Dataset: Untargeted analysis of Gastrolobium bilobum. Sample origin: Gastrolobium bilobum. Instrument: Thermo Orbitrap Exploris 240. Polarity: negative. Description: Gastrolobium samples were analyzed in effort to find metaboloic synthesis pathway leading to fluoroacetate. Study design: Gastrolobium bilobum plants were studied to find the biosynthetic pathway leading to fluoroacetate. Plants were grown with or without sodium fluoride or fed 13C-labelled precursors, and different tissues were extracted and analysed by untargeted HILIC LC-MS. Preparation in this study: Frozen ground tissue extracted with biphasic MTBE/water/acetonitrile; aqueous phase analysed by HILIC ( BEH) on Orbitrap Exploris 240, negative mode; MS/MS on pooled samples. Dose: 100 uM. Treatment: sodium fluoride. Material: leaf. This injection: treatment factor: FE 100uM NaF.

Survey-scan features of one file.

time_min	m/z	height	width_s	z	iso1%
0.05	202.0692	1.7e5	1	-	-
0.05	203.0743	1.2e5	1	-	-
0.05	50.5201	5.3e4	1	-	-
0.08	227.0587	2.8e5	1	-	-
0.14	197.8080	1.2e5	1	-	-
0.14	320.9964	6.6e4	1	-	-
0.14	199.8050	5.4e4	2	-	-
0.14	195.8109	9.8e4	1	-	-
0.15	207.8367	1.6e5	1	-	-
0.15	205.8397	1.6e5	1	-	-
0.15	325.8622	1.1e5	1	-	-
0.15	226.9785	8.7e4	1	-	-
0.15	342.8773	7.4e4	1	-	-
0.15	136.9098	6.2e4	2	-	-
0.15	98.9490	2.3e5	1	-	-
0.15	386.8412	1.8e5	1	-	-
0.15	344.9790	8.5e4	3	-	-
0.15	168.9894	7.4e4	6	-	-
0.15	275.8798	7.1e4	1	-	-
0.15	209.8338	6.4e4	1	-	-
0.15	171.9317	6.0e4	1	-	-
0.15	129.9364	4.1e5	1	-	-
0.15	248.9602	1.6e5	1	-	-
0.15	174.9262	1.2e5	1	-	-
0.15	336.8587	1.1e5	1	-	-
0.15	264.9345	8.7e4	1	-	-
0.15	101.9414	7.4e4	3	-	-
0.15	147.9470	6.3e4	1	-	-
0.15	586.3744	5.9e5	1	-	-
0.15	335.8910	3.4e5	1	1	12
0.15	543.4422	2.2e5	1	1	35
0.15	681.2967	8.2e4	1	-	-
0.15	281.9501	8.2e4	3	-	-
0.15	367.9065	7.7e4	2	-	-
0.15	65.2653	6.4e4	1	-	-
0.15	225.8975	5.9e4	1	-	-
0.15	383.8803	5.3e4	1	-	-
0.16	619.3720	2.4e5	1	1	40
0.16	459.3268	2.0e5	1	1	37
0.16	218.9634	1.6e5	1	-	-
0.16	180.9730	1.6e5	1	-	-
0.16	347.9897	1.5e5	1	-	-
0.16	172.9579	1.3e5	1	-	-
0.16	601.3616	1.1e5	1	-	-
0.16	239.9030	1.0e5	3	-	-
0.16	461.1162	9.7e4	1	-	-
0.16	385.8736	8.6e4	1	-	-
0.16	331.9326	8.1e4	1	-	-
0.16	191.9322	6.9e4	1	-	-
0.16	257.9196	5.3e4	1	-	-
0.16	129.9758	4.9e5	1	-	-
0.16	93.0078	3.8e5	1	-	-
0.16	545.2988	2.4e5	1	1	33
0.16	339.2330	2.3e5	1	-	-
0.16	553.2888	2.2e5	1	1	34
0.16	489.3956	2.1e5	1	1	40
0.16	223.9086	1.3e5	2	-	-
0.16	98.9392	1.2e5	3	-	-
0.16	505.3326	1.0e5	1	1	47
0.16	241.0490	6.5e4	1	-	-
0.16	145.0506	5.6e4	2	-	-
0.16	220.1469	2.9e5	1	-	-
0.16	273.8912	2.0e5	1	-	-
0.16	171.9470	1.9e5	1	-	-
0.16	320.0088	1.6e5	1	-	-
0.16	236.0609	1.3e5	1	-	-
0.16	143.9024	9.6e4	2	-	-
0.16	195.9059	9.3e4	2	-	-
0.16	87.0087	6.9e4	3	-	-
0.16	313.0786	6.7e4	1	-	-
0.16	547.3155	5.7e4	1	-	-
0.16	318.0033	5.3e4	1	-	-
0.16	194.9058	5.6e5	2	-	-
0.16	602.3689	1.6e5	1	-	-
0.16	277.9081	1.6e5	1	-	-
0.16	68.9958	1.4e5	6	-	-
0.16	521.3558	1.3e5	1	-	-
0.16	630.3867	8.3e4	1	-	-
0.16	417.2721	7.9e4	1	-	-
0.16	158.9755	6.8e4	3	-	-
0.16	191.0198	6.2e4	4	-	-
0.17	489.2776	6.1e5	1	1	35
0.17	583.3861	5.9e5	1	1	40
0.17	299.9192	4.7e5	2	1	13
0.17	191.0561	3.9e5	1	-	-
0.17	257.0345	3.5e5	1	-	-
0.17	412.1923	3.2e5	1	1	27
0.17	117.0193	2.9e5	3	-	-
0.17	495.3694	2.2e5	1	1	25
0.17	346.1773	1.8e5	1	-	-
0.17	564.3441	1.8e5	1	-	-
0.17	148.0544	1.3e5	1	-	-
0.17	63.0440	1.2e5	1	-	-
0.17	432.3332	1.1e5	1	-	-
0.17	264.1605	1.0e5	1	-	-
0.17	540.2722	9.7e4	1	-	-
0.17	338.1612	9.6e4	1	-	-
0.17	117.9287	9.2e4	1	-	-
0.17	148.0502	8.3e4	1	-	-
0.17	599.3816	8.1e4	1	1	42
